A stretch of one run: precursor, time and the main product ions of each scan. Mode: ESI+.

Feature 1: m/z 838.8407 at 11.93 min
peak_mz & rel_int [%] \\
173.0781 & 100 \\
226.9525 & 46 \\
566.8876 & 25 \\
498.9008 & 22 \\
174.0808 & 21 \\
158.9636 & 17 \\
634.8712 & 15 \\
176.1457 & 13 \\
430.9018 & 12 \\
174.1253 & 12 \\
771.4769 & 11 \\
702.8615 & 11 \\
770.8462 & 11 \\
685.4459 & 10 \\
835.5665 & 10 \\
178.1627 & 9 \\
270.9864 & 8 \\
771.5170 & 8 \\
362.9309 & 8 \\
139.0575 & 8 \\
254.1228 & 7 \\
291.1868 & 7 \\

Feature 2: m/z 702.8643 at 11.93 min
peak_mz & rel_int [%] \\
495.2644 & 100 \\
226.9514 & 90 \\
663.4484 & 64 \\
158.9625 & 51 \\
362.9269 & 46 \\
430.9131 & 46 \\
498.9026 & 29 \\
439.1922 & 29 \\
551.3258 & 22 \\
700.4218 & 22 \\
566.8802 & 18 \\
686.4238 & 16 \\
669.4894 & 14 \\
343.2309 & 13 \\
685.4341 & 13 \\
284.8337 & 12 \\
370.1882 & 12 \\
639.4052 & 11 \\
147.0404 & 11 \\
699.4847 & 11 \\
364.9357 & 11 \\
216.9669 & 11 \\

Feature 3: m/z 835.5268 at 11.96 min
peak_mz & rel_int [%] \\
173.0780 & 100 \\
226.9516 & 97 \\
566.8938 & 17 \\
294.9378 & 15 \\
430.9109 & 15 \\
702.8632 & 14 \\
833.5363 & 14 \\
362.9281 & 14 \\
174.0829 & 11 \\
634.8824 & 10 \\
277.1078 & 9 \\
307.2376 & 9 \\
498.9036 & 9 \\
753.5632 & 8 \\
171.0633 & 8 \\
339.0472 & 8 \\
770.8394 & 8 \\
228.9554 & 7 \\
227.9645 & 7 \\
175.0903 & 7 \\
686.5322 & 7 \\
600.8910 & 7 \\

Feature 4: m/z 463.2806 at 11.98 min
peak_mz & rel_int [%] \\
226.9507 & 100 \\
294.9381 & 64 \\
214.2555 & 54 \\
326.8838 & 53 \\
337.1122 & 50 \\
312.9790 & 48 \\
393.2127 & 46 \\
389.2050 & 45 \\
158.9605 & 44 \\
128.1535 & 43 \\
325.0502 & 42 \\
419.4172 & 42 \\
242.2751 & 41 \\
76.0260 & 40 \\
415.1890 & 40 \\
460.4738 & 40 \\
460.8070 & 40 \\
361.2105 & 39 \\
416.8411 & 38 \\
144.9892 & 37 \\
461.2689 & 37 \\
259.9139 & 36 \\

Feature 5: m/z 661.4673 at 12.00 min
peak_mz & rel_int [%] \\
661.4648 & 100 \\
549.3376 & 12 \\
495.2648 & 4 \\
437.2127 & 4 \\
377.1940 & 3 \\
550.3453 & 3 \\
225.0759 & 3 \\
197.0823 & 2 \\
489.3152 & 2 \\
179.0745 & 2 \\
226.0787 & 2 \\
325.0908 & 2 \\
265.0691 & 2 \\
226.9481 & 2 \\
607.3797 & 2 \\
551.3391 & 2 \\
659.3809 & 1 \\
659.4824 & 1 \\
207.0629 & 1 \\
659.8719 & 1 \\
383.1378 & 1 \\
438.2159 & 1 \\

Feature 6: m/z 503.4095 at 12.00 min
peak_mz & rel_int [%] \\
503.4079 & 100 \\
500.5190 & 43 \\
437.2299 & 24 \\
228.9573 & 20 \\
501.5229 & 20 \\
158.9682 & 19 \\
463.3061 & 18 \\
438.2388 & 15 \\
501.3052 & 12 \\
459.2198 & 11 \\
307.2179 & 10 \\
301.1643 & 9 \\
196.1033 & 9 \\
457.2804 & 9 \\
477.0678 & 8 \\
500.2752 & 8 \\
252.8780 & 8 \\
388.8633 & 8 \\
188.9951 & 8 \\
225.1129 & 8 \\
500.7923 & 8 \\
184.8863 & 8 \\

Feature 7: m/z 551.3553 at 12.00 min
peak_mz & rel_int [%] \\
551.3544 & 100 \\
481.2583 & 22 \\
548.6014 & 21 \\
282.3141 & 15 \\
548.3804 & 15 \\
378.3841 & 12 \\
174.0889 & 12 \\
492.5515 & 10 \\
384.1883 & 10 \\
549.3683 & 10 \\
520.5919 & 9 \\
350.0197 & 9 \\
156.1777 & 9 \\
253.2136 & 9 \\
265.9626 & 9 \\
337.3247 & 9 \\
298.3553 & 8 \\
483.2736 & 8 \\
482.2735 & 8 \\
148.0004 & 8 \\
284.2939 & 8 \\
287.1500 & 7 \\

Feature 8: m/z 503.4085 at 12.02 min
peak_mz & rel_int [%] \\
503.4039 & 100 \\
437.2339 & 19 \\
501.5150 & 13 \\
226.9465 & 9 \\
500.5204 & 8 \\
459.2061 & 8 \\
300.9925 & 7 \\
501.4354 & 7 \\
501.3446 & 5 \\
459.2825 & 5 \\
130.1597 & 5 \\
388.8436 & 5 \\
265.9634 & 5 \\
462.2904 & 5 \\
200.1002 & 4 \\
169.1195 & 4 \\
341.1252 & 4 \\
485.2961 & 4 \\
501.2715 & 4 \\
398.3393 & 4 \\
184.8921 & 4 \\
456.3446 & 4 \\

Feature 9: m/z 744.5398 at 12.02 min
peak_mz & rel_int [%] \\
744.5344 & 100 \\
251.0892 & 37 \\
742.5237 & 23 \\
684.5051 & 21 \\
226.9495 & 17 \\
308.1516 & 17 \\
430.9125 & 15 \\
205.0845 & 15 \\
632.4101 & 14 \\
460.2531 & 14 \\
197.9756 & 12 \\
269.0989 & 11 \\
252.0977 & 10 \\
502.2750 & 9 \\
740.5519 & 8 \\
234.1427 & 8 \\
363.2633 & 8 \\
576.3534 & 8 \\
687.4696 & 8 \\
469.9240 & 8 \\
319.1388 & 8 \\
576.4216 & 8 \\

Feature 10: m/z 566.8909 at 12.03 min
peak_mz & rel_int [%] \\
226.9507 & 100 \\
362.9245 & 81 \\
158.9629 & 50 \\
430.9102 & 42 \\
564.6114 & 34 \\
563.3613 & 27 \\
294.9356 & 26 \\
498.8980 & 24 \\
492.5498 & 22 \\
565.3708 & 22 \\
363.9348 & 21 \\
510.5569 & 20 \\
295.0200 & 17 \\
240.2748 & 16 \\
256.2593 & 16 \\
283.3180 & 16 \\
90.9745 & 15 \\
315.1127 & 15 \\
563.5975 & 15 \\
505.4451 & 15 \\
393.2278 & 15 \\
416.4347 & 15 \\

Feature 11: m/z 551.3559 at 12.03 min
peak_mz & rel_int [%] \\
551.3549 & 100 \\
492.5469 & 27 \\
481.2605 & 22 \\
503.2394 & 15 \\
284.2887 & 13 \\
549.4282 & 12 \\
548.5517 & 10 \\
549.3862 & 10 \\
134.9993 & 10 \\
347.1393 & 10 \\
426.2101 & 9 \\
443.9098 & 9 \\
548.4772 & 9 \\
496.1236 & 9 \\
346.1870 & 9 \\
549.3340 & 9 \\
469.1968 & 9 \\
548.2348 & 9 \\
138.1274 & 8 \\
240.2625 & 8 \\
345.4209 & 8 \\
548.8594 & 8 \\

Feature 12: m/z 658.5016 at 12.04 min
peak_mz & rel_int [%] \\
225.0756 & 100 \\
658.5004 & 67 \\
549.3389 & 44 \\
656.4859 & 38 \\
489.3157 & 35 \\
601.4406 & 23 \\
179.0705 & 20 \\
207.0646 & 16 \\
437.2129 & 14 \\
546.3752 & 13 \\
544.3570 & 11 \\
377.1927 & 11 \\
490.3173 & 11 \\
226.0805 & 11 \\
602.4474 & 11 \\
161.0610 & 10 \\
189.0521 & 9 \\
133.0636 & 7 \\
550.3460 & 7 \\
265.0651 & 7 \\
434.2546 & 7 \\
208.0674 & 7 \\

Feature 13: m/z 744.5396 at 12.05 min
peak_mz & rel_int [%] \\
251.0911 & 100 \\
744.5360 & 57 \\
233.0807 & 27 \\
687.4802 & 13 \\
226.9510 & 12 \\
362.9216 & 12 \\
576.3470 & 10 \\
159.0836 & 9 \\
205.0853 & 9 \\
308.1574 & 9 \\
606.9039 & 8 \\
223.0958 & 8 \\
197.9746 & 8 \\
252.0955 & 8 \\
742.5187 & 8 \\
575.3423 & 7 \\
571.4023 & 7 \\
572.3882 & 7 \\
688.4915 & 7 \\
469.9219 & 6 \\
566.8964 & 6 \\
741.4922 & 6 \\

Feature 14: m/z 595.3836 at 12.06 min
peak_mz & rel_int [%] \\
595.3784 & 100 \\
226.9494 & 25 \\
539.5941 & 16 \\
526.2955 & 15 \\
593.4020 & 15 \\
593.4896 & 14 \\
525.2895 & 12 \\
362.9274 & 11 \\
430.9173 & 10 \\
593.2921 & 10 \\
499.1345 & 9 \\
592.9141 & 9 \\
254.2629 & 9 \\
329.3309 & 8 \\
456.8387 & 8 \\
283.3252 & 8 \\
540.6118 & 8 \\
457.3578 & 8 \\
555.8201 & 8 \\
593.5331 & 8 \\
530.4234 & 7 \\
125.1079 & 7 \\

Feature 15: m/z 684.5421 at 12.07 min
peak_mz & rel_int [%] \\
684.5441 & 100 \\
225.0739 & 46 \\
226.9524 & 35 \\
179.0682 & 28 \\
467.3376 & 24 \\
161.0595 & 23 \\
681.5728 & 23 \\
579.4559 & 23 \\
122.1033 & 19 \\
397.2289 & 17 \\
618.4255 & 17 \\
337.2003 & 17 \\
430.9164 & 17 \\
250.1953 & 16 \\
265.9589 & 16 \\
468.3302 & 16 \\
515.8984 & 16 \\
213.1846 & 16 \\
580.4846 & 16 \\
327.1426 & 16 \\
626.3460 & 16 \\
271.0757 & 15 \\

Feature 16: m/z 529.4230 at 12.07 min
peak_mz & rel_int [%] \\
529.4220 & 100 \\
226.9527 & 15 \\
527.2883 & 14 \\
526.5487 & 11 \\
158.9647 & 11 \\
282.3163 & 10 \\
527.5613 & 10 \\
312.3203 & 8 \\
213.1530 & 7 \\
526.8463 & 7 \\
433.2289 & 6 \\
314.1886 & 6 \\
136.0724 & 6 \\
526.4314 & 6 \\
265.9589 & 5 \\
393.1065 & 5 \\
226.2283 & 5 \\
309.0243 & 5 \\
226.2582 & 5 \\
289.1400 & 5 \\
159.9686 & 5 \\
293.2868 & 5 \\

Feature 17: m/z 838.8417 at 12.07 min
peak_mz & rel_int [%] \\
226.9505 & 100 \\
346.1669 & 75 \\
782.5579 & 73 \\
300.1609 & 46 \\
566.8915 & 40 \\
702.8672 & 34 \\
158.9618 & 29 \\
318.1708 & 28 \\
783.5607 & 27 \\
722.5316 & 26 \\
362.9287 & 25 \\
254.1572 & 24 \\
430.9125 & 24 \\
365.1841 & 22 \\
294.9469 & 21 \\
364.1714 & 20 \\
730.4489 & 20 \\
498.8996 & 19 \\
305.1589 & 19 \\
661.4435 & 19 \\
670.4258 & 17 \\
232.1304 & 17 \\

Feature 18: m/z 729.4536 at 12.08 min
peak_mz & rel_int [%] \\
661.4655 & 100 \\
727.4619 & 98 \\
685.4341 & 58 \\
662.4711 & 51 \\
686.4357 & 45 \\
226.9527 & 37 \\
225.0764 & 33 \\
663.4783 & 16 \\
658.4953 & 14 \\
489.3191 & 14 \\
687.4360 & 13 \\
726.5183 & 12 \\
158.9590 & 12 \\
430.9164 & 10 \\
664.4587 & 9 \\
602.4342 & 9 \\
208.9174 & 8 \\
257.0443 & 8 \\
726.4064 & 8 \\
207.0728 & 8 \\
179.0661 & 7 \\
664.9315 & 7 \\

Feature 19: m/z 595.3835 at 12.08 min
peak_mz & rel_int [%] \\
595.3802 & 100 \\
282.3137 & 17 \\
538.5924 & 16 \\
492.5584 & 14 \\
226.9506 & 11 \\
529.4250 & 10 \\
156.0734 & 9 \\
593.3831 & 9 \\
526.2823 & 9 \\
331.1716 & 8 \\
593.6530 & 8 \\
129.9898 & 8 \\
327.2110 & 7 \\
362.9376 & 7 \\
493.5526 & 7 \\
213.1588 & 7 \\
284.2947 & 7 \\
390.8606 & 7 \\
184.9758 & 7 \\
226.2552 & 7 \\
563.3676 & 6 \\
397.1496 & 6 \\

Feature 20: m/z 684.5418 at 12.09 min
peak_mz & rel_int [%] \\
684.5370 & 100 \\
681.3752 & 25 \\
681.5839 & 25 \\
379.9284 & 23 \\
467.3364 & 23 \\
597.3267 & 20 \\
225.0777 & 20 \\
355.2111 & 19 \\
664.4570 & 17 \\
244.0913 & 16 \\
619.3974 & 16 \\
481.2768 & 15 \\
552.3496 & 15 \\
397.3085 & 15 \\
583.3969 & 15 \\
680.6142 & 15 \\
245.0624 & 14 \\
613.3306 & 14 \\
682.6562 & 14 \\
356.2208 & 13 \\
447.9137 & 13 \\
635.3345 & 13 \\

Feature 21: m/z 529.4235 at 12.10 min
peak_mz & rel_int [%] \\
529.4256 & 100 \\
226.9502 & 17 \\
526.5485 & 11 \\
496.3291 & 9 \\
275.1960 & 6 \\
527.5482 & 6 \\
526.2897 & 6 \\
526.3572 & 6 \\
401.1657 & 5 \\
158.9648 & 5 \\
354.8436 & 5 \\
184.2160 & 5 \\
216.9194 & 5 \\
349.3428 & 5 \\
135.1107 & 5 \\
237.2250 & 5 \\
130.0489 & 5 \\
227.9664 & 4 \\
283.1745 & 4 \\
526.6192 & 4 \\
307.1101 & 4 \\
325.0637 & 4 \\

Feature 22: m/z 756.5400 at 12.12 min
peak_mz & rel_int [%] \\
756.5367 & 100 \\
320.1474 & 31 \\
696.5153 & 15 \\
584.3957 & 12 \\
644.4117 & 12 \\
472.2643 & 8 \\
321.1535 & 7 \\
246.1452 & 6 \\
585.4000 & 5 \\
226.9525 & 5 \\
317.1629 & 5 \\
697.5214 & 5 \\
292.1537 & 5 \\
256.1327 & 4 \\
532.2811 & 4 \\
646.4092 & 4 \\
754.6568 & 4 \\
122.0960 & 4 \\
274.1416 & 3 \\
302.1326 & 3 \\
751.8237 & 3 \\
220.2157 & 3 \\

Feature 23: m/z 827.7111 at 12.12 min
peak_mz & rel_int [%] \\
827.7058 & 100 \\
226.9530 & 21 \\
573.4810 & 17 \\
551.5027 & 16 \\
756.5367 & 14 \\
550.4821 & 12 \\
477.3165 & 11 \\
549.4860 & 11 \\
658.4923 & 11 \\
345.2129 & 11 \\
825.5759 & 10 \\
793.5438 & 10 \\
825.7965 & 10 \\
247.1287 & 9 \\
150.9786 & 9 \\
692.8455 & 9 \\
158.9671 & 9 \\
401.2248 & 9 \\
615.0895 & 9 \\
383.2017 & 8 \\
466.5671 & 8 \\
693.0001 & 8 \\

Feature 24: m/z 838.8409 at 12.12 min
peak_mz & rel_int [%] \\
226.9514 & 100 \\
702.8641 & 27 \\
782.5573 & 21 \\
430.9134 & 18 \\
566.8874 & 18 \\
498.9021 & 14 \\
634.8768 & 14 \\
173.0769 & 13 \\
254.1549 & 13 \\
158.9637 & 12 \\
783.5704 & 12 \\
300.1517 & 11 \\
835.5712 & 10 \\
460.2905 & 9 \\
346.1621 & 8 \\
310.1548 & 8 \\
500.9189 & 8 \\
697.7286 & 8 \\
703.8401 & 8 \\
772.4837 & 8 \\
175.0854 & 8 \\
730.5521 & 7 \\

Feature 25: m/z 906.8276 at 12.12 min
peak_mz & rel_int [%] \\
226.9512 & 100 \\
903.5671 & 32 \\
634.8751 & 27 \\
904.5718 & 26 \\
770.8543 & 25 \\
362.9264 & 22 \\
430.9120 & 19 \\
566.8940 & 16 \\
294.9382 & 14 \\
364.9271 & 13 \\
498.9193 & 12 \\
283.2683 & 10 \\
906.8301 & 10 \\
114.9536 & 10 \\
702.8660 & 10 \\
443.2020 & 10 \\
265.9596 & 9 \\
635.8732 & 8 \\
271.0785 & 8 \\
570.3036 & 8 \\
839.6224 & 8 \\
198.9534 & 8 \\

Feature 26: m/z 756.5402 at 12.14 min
peak_mz & rel_int [%] \\
756.5384 & 100 \\
320.1475 & 21 \\
696.5188 & 16 \\
584.3928 & 12 \\
585.3893 & 8 \\
644.4161 & 7 \\
274.1418 & 7 \\
321.1549 & 6 \\
697.5123 & 5 \\
645.4147 & 5 \\
226.9508 & 5 \\
302.1368 & 4 \\
275.1335 & 3 \\
586.3893 & 3 \\
472.2681 & 3 \\
256.1393 & 3 \\
165.0494 & 3 \\
451.2867 & 3 \\
281.0495 & 3 \\
473.2573 & 3 \\
753.4923 & 3 \\
229.1375 & 3 \\

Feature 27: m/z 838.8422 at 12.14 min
peak_mz & rel_int [%] \\
226.9514 & 100 \\
566.8936 & 40 \\
362.9270 & 33 \\
300.1596 & 23 \\
702.8647 & 23 \\
430.9120 & 22 \\
782.5538 & 20 \\
634.8720 & 18 \\
158.9655 & 16 \\
227.9501 & 13 \\
318.1642 & 13 \\
770.8391 & 12 \\
346.1644 & 12 \\
648.4721 & 12 \\
363.9338 & 11 \\
498.9018 & 10 \\
129.9872 & 10 \\
527.8864 & 10 \\
294.9335 & 10 \\
771.4938 & 10 \\
336.9404 & 9 \\
404.2158 & 9 \\

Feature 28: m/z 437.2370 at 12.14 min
peak_mz & rel_int [%] \\
437.2361 & 100 \\
434.2043 & 11 \\
434.2894 & 9 \\
435.2115 & 6 \\
188.9210 & 6 \\
435.3763 & 5 \\
162.0592 & 5 \\
303.2258 & 5 \\
435.2434 & 5 \\
144.1014 & 5 \\
254.2815 & 5 \\
435.2887 & 5 \\
374.2700 & 4 \\
434.7702 & 4 \\
231.0970 & 4 \\
333.2026 & 4 \\
347.2507 & 4 \\
395.3579 & 4 \\
219.0180 & 4 \\
435.1794 & 3 \\

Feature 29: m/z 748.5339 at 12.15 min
peak_mz & rel_int [%] \\
746.8462 & 100 \\
226.9501 & 39 \\
251.0946 & 21 \\
228.0878 & 20 \\
362.9303 & 20 \\
464.2540 & 18 \\
270.9767 & 17 \\
745.5830 & 16 \\
689.4913 & 15 \\
746.6690 & 15 \\
338.1696 & 15 \\
200.0926 & 14 \\
745.4199 & 14 \\
232.9796 & 14 \\
158.9625 & 13 \\
442.3095 & 13 \\
244.1745 & 13 \\
165.0141 & 12 \\
562.4007 & 12 \\
688.5088 & 12 \\
709.3787 & 12 \\
745.8402 & 12 \\

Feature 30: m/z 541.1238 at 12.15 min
peak_mz & rel_int [%] \\
541.1194 & 100 \\
539.5970 & 28 \\
226.9503 & 27 \\
458.9391 & 17 \\
538.5899 & 16 \\
494.5447 & 15 \\
537.5820 & 14 \\
417.0320 & 13 \\
539.3246 & 13 \\
539.2553 & 12 \\
505.1365 & 11 \\
122.0986 & 10 \\
283.2620 & 10 \\
265.9679 & 10 \\
328.9766 & 10 \\
333.9660 & 10 \\
259.2853 & 10 \\
511.3777 & 10 \\
270.9778 & 10 \\
298.3315 & 10 \\
507.2948 & 9 \\
320.8691 & 9 \\

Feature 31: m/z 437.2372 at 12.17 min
peak_mz & rel_int [%] \\
437.2389 & 100 \\
371.1656 & 6 \\
435.2161 & 6 \\
207.0040 & 5 \\
357.1543 & 5 \\
404.7789 & 5 \\
417.2583 & 5 \\
435.4611 & 5 \\
320.8631 & 4 \\
434.2904 & 4 \\
299.9548 & 4 \\
394.1862 & 4 \\
397.2306 & 4 \\
251.1353 & 4 \\
379.9227 & 4 \\
395.2973 & 4 \\
435.3127 & 4 \\
300.9650 & 4 \\
209.0392 & 4 \\
149.0222 & 4 \\
252.8761 & 4 \\
377.1425 & 4 \\

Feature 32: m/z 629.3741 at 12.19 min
peak_mz & rel_int [%] \\
629.3726 & 100 \\
294.9437 & 18 \\
362.9343 & 17 \\
226.9538 & 14 \\
392.9507 & 13 \\
627.3721 & 13 \\
627.4668 & 13 \\
216.9188 & 12 \\
290.9635 & 12 \\
625.6781 & 12 \\
430.8979 & 12 \\
490.8839 & 11 \\
261.1397 & 11 \\
598.4099 & 11 \\
265.9537 & 10 \\
565.3183 & 10 \\
213.0767 & 10 \\
411.3524 & 10 \\
626.6246 & 10 \\
401.9253 & 10 \\
122.0929 & 10 \\
293.9772 & 10 \\

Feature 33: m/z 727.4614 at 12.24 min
peak_mz & rel_int [%] \\
727.4607 & 100 \\
685.4362 & 57 \\
686.4360 & 38 \\
226.9517 & 14 \\
725.4526 & 12 \\
657.3472 & 11 \\
158.9632 & 9 \\
687.4290 & 9 \\
522.9012 & 7 \\
546.3710 & 7 \\
662.4570 & 7 \\
243.0815 & 6 \\
569.3082 & 6 \\
614.3746 & 6 \\
661.4577 & 6 \\
135.0065 & 6 \\
430.9161 & 6 \\
456.9452 & 6 \\
244.9468 & 6 \\
335.2517 & 6 \\
354.9219 & 6 \\
663.4901 & 6 \\

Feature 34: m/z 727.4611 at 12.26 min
peak_mz & rel_int [%] \\
727.4592 & 100 \\
685.4368 & 78 \\
686.4382 & 22 \\
158.9631 & 14 \\
130.1621 & 13 \\
687.4499 & 12 \\
226.9496 & 11 \\
657.3596 & 11 \\
377.1095 & 10 \\
270.9868 & 9 \\
661.4589 & 9 \\
524.8322 & 9 \\
288.1658 & 9 \\
301.1676 & 9 \\
411.0793 & 9 \\
725.5762 & 9 \\
724.6095 & 9 \\
147.1130 & 8 \\
686.4830 & 8 \\
127.0969 & 8 \\
344.1981 & 8 \\
488.8896 & 8 \\

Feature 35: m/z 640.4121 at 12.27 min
peak_mz & rel_int [%] \\
640.4082 & 100 \\
226.9488 & 40 \\
569.3192 & 31 \\
638.6892 & 30 \\
362.9300 & 27 \\
430.9064 & 26 \\
573.4781 & 23 \\
299.2090 & 22 \\
265.9618 & 20 \\
197.9833 & 19 \\
282.3186 & 19 \\
255.2316 & 18 \\
232.9809 & 18 \\
637.3876 & 17 \\
419.2381 & 16 \\
637.5006 & 16 \\
230.9248 & 15 \\
301.1399 & 15 \\
335.2077 & 15 \\
570.4652 & 15 \\
479.5354 & 14 \\
570.3176 & 14 \\

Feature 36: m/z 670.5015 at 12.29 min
peak_mz & rel_int [%] \\
670.5034 & 100 \\
558.3750 & 20 \\
446.2550 & 17 \\
226.9513 & 11 \\
667.3961 & 9 \\
559.3774 & 9 \\
362.9244 & 6 \\
668.4114 & 5 \\
311.2916 & 5 \\
158.9625 & 5 \\
447.2456 & 4 \\
668.6102 & 4 \\
283.2579 & 4 \\
428.2386 & 4 \\
566.8849 & 3 \\
197.9734 & 3 \\
334.1329 & 3 \\
560.3754 & 3 \\
430.9110 & 3 \\
210.0898 & 3 \\
401.9420 & 3 \\
498.9571 & 3 \\

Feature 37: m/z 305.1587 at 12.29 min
peak_mz & rel_int [%] \\
305.1574 & 100 \\
303.1077 & 8 \\
303.1393 & 5 \\
265.7511 & 5 \\
129.9898 & 4 \\
299.2541 & 4 \\
179.1087 & 3 \\
149.0264 & 3 \\
303.2265 & 3 \\

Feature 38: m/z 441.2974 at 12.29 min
peak_mz & rel_int [%] \\
441.2963 & 100 \\
439.2480 & 19 \\
438.2344 & 9 \\
438.4973 & 7 \\
315.1064 & 6 \\
217.1040 & 6 \\
397.2606 & 6 \\
288.1323 & 6 \\
320.9661 & 6 \\
240.2600 & 6 \\
266.9886 & 6 \\
438.3473 & 6 \\
315.1618 & 6 \\
401.2811 & 6 \\
303.1295 & 6 \\
147.1325 & 5 \\
397.3121 & 5 \\
301.1645 & 5 \\
385.2033 & 5 \\
439.3438 & 5 \\
372.1695 & 5 \\
375.9283 & 5 \\

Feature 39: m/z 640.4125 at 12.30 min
peak_mz & rel_int [%] \\
640.4141 & 100 \\
575.4309 & 52 \\
576.4304 & 33 \\
569.3141 & 26 \\
226.9498 & 25 \\
571.3123 & 18 \\
638.6711 & 17 \\
301.1818 & 14 \\
200.9546 & 14 \\
614.0197 & 14 \\
265.1512 & 13 \\
508.9244 & 12 \\
282.3142 & 12 \\
569.3826 & 12 \\
243.9375 & 11 \\
291.1888 & 11 \\
303.1433 & 11 \\
283.2748 & 11 \\
638.5279 & 11 \\
441.2020 & 11 \\
184.9838 & 11 \\
284.2941 & 11 \\

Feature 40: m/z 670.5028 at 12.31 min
peak_mz & rel_int [%] \\
670.5011 & 100 \\
558.3785 & 28 \\
446.2505 & 13 \\
226.9496 & 12 \\
559.3789 & 10 \\
667.4050 & 6 \\
447.2560 & 5 \\
334.1197 & 5 \\
283.2653 & 5 \\
668.4056 & 4 \\
362.9302 & 4 \\
428.2368 & 4 \\
469.9200 & 3 \\
311.2908 & 3 \\
317.1306 & 3 \\
560.3833 & 3 \\
312.3015 & 3 \\
197.9753 & 3 \\
465.2449 & 3 \\
158.1089 & 3 \\
602.6077 & 3 \\
156.0188 & 3 \\

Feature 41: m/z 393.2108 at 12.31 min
peak_mz & rel_int [%] \\
393.2101 & 100 \\
226.9559 & 11 \\
390.2546 & 8 \\
291.2387 & 6 \\
120.9843 & 5 \\
113.0668 & 5 \\
391.2064 & 5 \\
158.9670 & 4 \\
265.9557 & 4 \\
390.1808 & 4 \\
194.1048 & 4 \\
258.0761 & 4 \\
350.9852 & 4 \\
391.2736 & 2 \\

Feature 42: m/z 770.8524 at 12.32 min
peak_mz & rel_int [%] \\
226.9511 & 100 \\
158.9654 & 25 \\
430.9166 & 23 \\
566.8921 & 20 \\
362.9283 & 17 \\
498.9015 & 17 \\
634.8744 & 16 \\
217.1085 & 12 \\
227.9619 & 7 \\
731.6190 & 7 \\
87.8902 & 7 \\
402.9336 & 7 \\
499.9001 & 7 \\
416.3994 & 6 \\
689.4224 & 6 \\
108.0821 & 6 \\
125.0970 & 6 \\
431.9128 & 6 \\
450.1768 & 6 \\
337.1131 & 6 \\
537.9310 & 6 \\
295.9412 & 6 \\

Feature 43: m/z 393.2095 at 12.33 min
peak_mz & rel_int [%] \\
393.2091 & 100 \\
158.9644 & 10 \\
149.0223 & 10 \\
226.9553 & 10 \\
391.2092 & 7 \\
197.9694 & 7 \\
265.9650 & 7 \\
255.0525 & 6 \\
344.2019 & 6 \\
179.1804 & 6 \\
325.1546 & 6 \\
309.2478 & 5 \\
391.2804 & 5 \\
277.9404 & 5 \\
390.1089 & 5 \\

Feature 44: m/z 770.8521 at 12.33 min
peak_mz & rel_int [%] \\
226.9516 & 100 \\
217.1050 & 52 \\
566.8836 & 51 \\
430.9111 & 49 \\
498.9002 & 49 \\
158.9613 & 47 \\
362.9258 & 41 \\
634.8740 & 32 \\
216.9263 & 23 \\
113.0836 & 19 \\
310.2005 & 17 \\
267.0925 & 17 \\
256.1832 & 16 \\
427.3147 & 16 \\
499.9084 & 16 \\
122.0943 & 16 \\
270.3189 & 15 \\
318.2510 & 15 \\
767.4955 & 14 \\
345.1922 & 14 \\
113.0603 & 13 \\
507.2865 & 13 \\

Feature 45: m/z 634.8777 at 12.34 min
peak_mz & rel_int [%] \\
362.9277 & 100 \\
226.9538 & 63 \\
158.9626 & 40 \\
430.9098 & 34 \\
498.9069 & 17 \\
570.2990 & 14 \\
265.9641 & 12 \\
569.3098 & 12 \\
375.2028 & 10 \\
599.3914 & 10 \\
391.0332 & 9 \\
614.2213 & 9 \\
364.9297 & 9 \\
501.9440 & 9 \\
461.3117 & 9 \\
499.8906 & 9 \\
223.0156 & 9 \\
287.1462 & 9 \\
292.0063 & 9 \\
526.2833 & 9 \\
609.0827 & 9 \\
227.9542 & 8 \\

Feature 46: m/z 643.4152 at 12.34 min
peak_mz & rel_int [%] \\
575.4274 & 100 \\
576.4272 & 36 \\
640.4116 & 24 \\
641.4025 & 14 \\
463.3005 & 12 \\
464.3044 & 9 \\
577.4335 & 8 \\
641.3273 & 8 \\
371.1714 & 7 \\
265.9570 & 7 \\
639.4082 & 7 \\
204.1465 & 6 \\
578.4283 & 6 \\
122.1006 & 5 \\
177.1217 & 5 \\
322.9870 & 5 \\
411.1521 & 5 \\
471.2086 & 5 \\
322.0078 & 5 \\
122.1427 & 4 \\
226.9533 & 4 \\
311.9275 & 4 \\

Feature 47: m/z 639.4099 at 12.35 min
peak_mz & rel_int [%] \\
639.4114 & 100 \\
575.4265 & 37 \\
576.4322 & 16 \\
637.3422 & 14 \\
362.9339 & 13 \\
569.3184 & 13 \\
226.9518 & 12 \\
188.1073 & 10 \\
427.0504 & 10 \\
553.3046 & 10 \\
220.1336 & 9 \\
175.0622 & 9 \\
283.2628 & 9 \\
199.0589 & 8 \\
570.3146 & 8 \\
181.0594 & 8 \\
282.3213 & 8 \\
440.8557 & 8 \\
562.2020 & 8 \\
637.4048 & 8 \\
312.0407 & 8 \\
389.0885 & 7 \\

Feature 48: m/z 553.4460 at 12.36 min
peak_mz & rel_int [%] \\
551.3560 & 100 \\
550.6255 & 58 \\
492.5449 & 28 \\
199.0602 & 26 \\
378.3752 & 24 \\
312.3275 & 20 \\
493.5560 & 16 \\
551.6287 & 16 \\
181.0502 & 16 \\
464.5222 & 15 \\
265.9591 & 14 \\
553.4425 & 14 \\
550.5491 & 13 \\
122.1086 & 13 \\
243.9500 & 13 \\
254.2809 & 11 \\
259.1228 & 11 \\
313.2794 & 11 \\
123.0995 & 10 \\
326.3371 & 10 \\
535.5723 & 9 \\
109.0674 & 9 \\

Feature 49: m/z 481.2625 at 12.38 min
peak_mz & rel_int [%] \\
481.2633 & 100 \\
441.2970 & 29 \\
284.2948 & 11 \\
442.3065 & 10 \\
465.5293 & 8 \\
255.8021 & 8 \\
242.2948 & 7 \\
256.2989 & 7 \\
289.1442 & 7 \\
275.1152 & 7 \\
351.2101 & 7 \\
464.5508 & 7 \\
188.0994 & 6 \\
255.2931 & 6 \\
478.5390 & 6 \\
479.2357 & 6 \\
226.2255 & 6 \\
404.9344 & 6 \\
226.9539 & 6 \\
258.2750 & 6 \\
451.2341 & 6 \\
171.0697 & 6 \\

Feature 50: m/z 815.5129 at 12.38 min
peak_mz & rel_int [%] \\
815.5186 & 100 \\
226.9524 & 27 \\
270.9781 & 24 \\
158.9663 & 20 \\
294.9362 & 18 \\
813.6409 & 12 \\
515.8953 & 12 \\
813.7203 & 12 \\
498.8943 & 11 \\
729.9475 & 11 \\
227.9564 & 11 \\
150.1323 & 11 \\
430.9206 & 11 \\
747.5765 & 11 \\
258.1407 & 10 \\
325.0626 & 10 \\
610.9254 & 10 \\
391.1646 & 10 \\
681.4363 & 9 \\
536.2810 & 9 \\
651.8603 & 9 \\
175.9510 & 9 \\

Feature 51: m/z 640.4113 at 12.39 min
peak_mz & rel_int [%] \\
640.4117 & 100 \\
226.9490 & 55 \\
575.4231 & 26 \\
637.3489 & 26 \\
574.4771 & 24 \\
569.3010 & 23 \\
638.6919 & 22 \\
283.2615 & 20 \\
226.9779 & 19 \\
160.9851 & 17 \\
559.2668 & 16 \\
122.0926 & 15 \\
570.3440 & 15 \\
430.9217 & 15 \\
177.1145 & 14 \\
437.9362 & 14 \\
505.1257 & 14 \\
638.5939 & 14 \\
252.8757 & 14 \\
366.9431 & 14 \\
434.0756 & 14 \\
576.3908 & 14 \\

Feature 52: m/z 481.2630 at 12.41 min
peak_mz & rel_int [%] \\
481.2620 & 100 \\
441.2953 & 28 \\
479.2658 & 7 \\
464.5263 & 7 \\
280.2946 & 7 \\
407.1868 & 6 \\
419.2302 & 6 \\
465.5303 & 6 \\
254.2819 & 6 \\
330.9944 & 6 \\
345.0074 & 6 \\
437.2352 & 6 \\
478.5215 & 6 \\
181.9510 & 5 \\
439.0390 & 5 \\
371.3347 & 5 \\
479.5400 & 5 \\
442.2956 & 4 \\

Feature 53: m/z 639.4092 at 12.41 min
peak_mz & rel_int [%] \\
639.4056 & 100 \\
637.3742 & 8 \\
570.3162 & 7 \\
110.1087 & 7 \\
365.7451 & 7 \\
282.3107 & 7 \\
492.5403 & 6 \\
122.0991 & 6 \\
442.2935 & 6 \\
173.1055 & 5 \\
401.9349 & 5 \\
495.3668 & 5 \\
591.3038 & 5 \\
298.9717 & 5 \\
465.5190 & 5 \\
231.0974 & 5 \\
296.2970 & 5 \\
522.0276 & 5 \\
319.1251 & 4 \\
371.1584 & 4 \\
508.3092 & 4 \\
514.2809 & 4 \\

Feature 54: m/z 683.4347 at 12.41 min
peak_mz & rel_int [%] \\
683.4307 & 100 \\
613.3339 & 10 \\
552.0776 & 9 \\
343.1873 & 8 \\
579.3412 & 7 \\
376.1982 & 6 \\
375.2068 & 6 \\
395.2794 & 6 \\
243.9417 & 5 \\
282.3174 & 5 \\
94.0663 & 5 \\
614.3251 & 5 \\
188.9760 & 5 \\
437.2393 & 5 \\
615.3516 & 5 \\
214.1069 & 5 \\
661.3895 & 5 \\
679.4974 & 5 \\
681.6157 & 5 \\
356.0626 & 5 \\
679.9384 & 5 \\
681.4089 & 5 \\

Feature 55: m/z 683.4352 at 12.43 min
peak_mz & rel_int [%] \\
683.4299 & 100 \\
681.4034 & 11 \\
130.1639 & 10 \\
447.9137 & 9 \\
614.3717 & 8 \\
382.3825 & 7 \\
449.3596 & 7 \\
243.1207 & 7 \\
617.4537 & 6 \\
311.1464 & 6 \\
305.1514 & 6 \\
681.4602 & 6 \\
577.3620 & 6 \\
158.9625 & 6 \\
461.2414 & 6 \\
515.2675 & 6 \\
489.9488 & 6 \\
681.3591 & 6 \\
149.0475 & 5 \\
463.3810 & 5 \\
613.3250 & 5 \\

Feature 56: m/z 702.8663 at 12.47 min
peak_mz & rel_int [%] \\
430.9133 & 100 \\
226.9516 & 70 \\
362.9283 & 32 \\
158.9665 & 23 \\
566.8917 & 21 \\
498.8993 & 17 \\
700.5588 & 12 \\
634.8831 & 11 \\
431.9227 & 11 \\
294.9422 & 9 \\
265.9617 & 9 \\
699.4108 & 9 \\
537.9088 & 8 \\
401.9351 & 8 \\
343.2133 & 8 \\
431.3211 & 8 \\
669.9907 & 8 \\
700.3679 & 8 \\
227.9430 & 7 \\
352.9413 & 7 \\
396.8322 & 7 \\
467.5482 & 7 \\

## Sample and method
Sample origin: Cyanobacteria
Instrument: maXis
Preparation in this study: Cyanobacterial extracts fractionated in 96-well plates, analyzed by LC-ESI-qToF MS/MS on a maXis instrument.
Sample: method: LC-ESI-qToF MS/MS, maXis
Project: Cyanobacteria
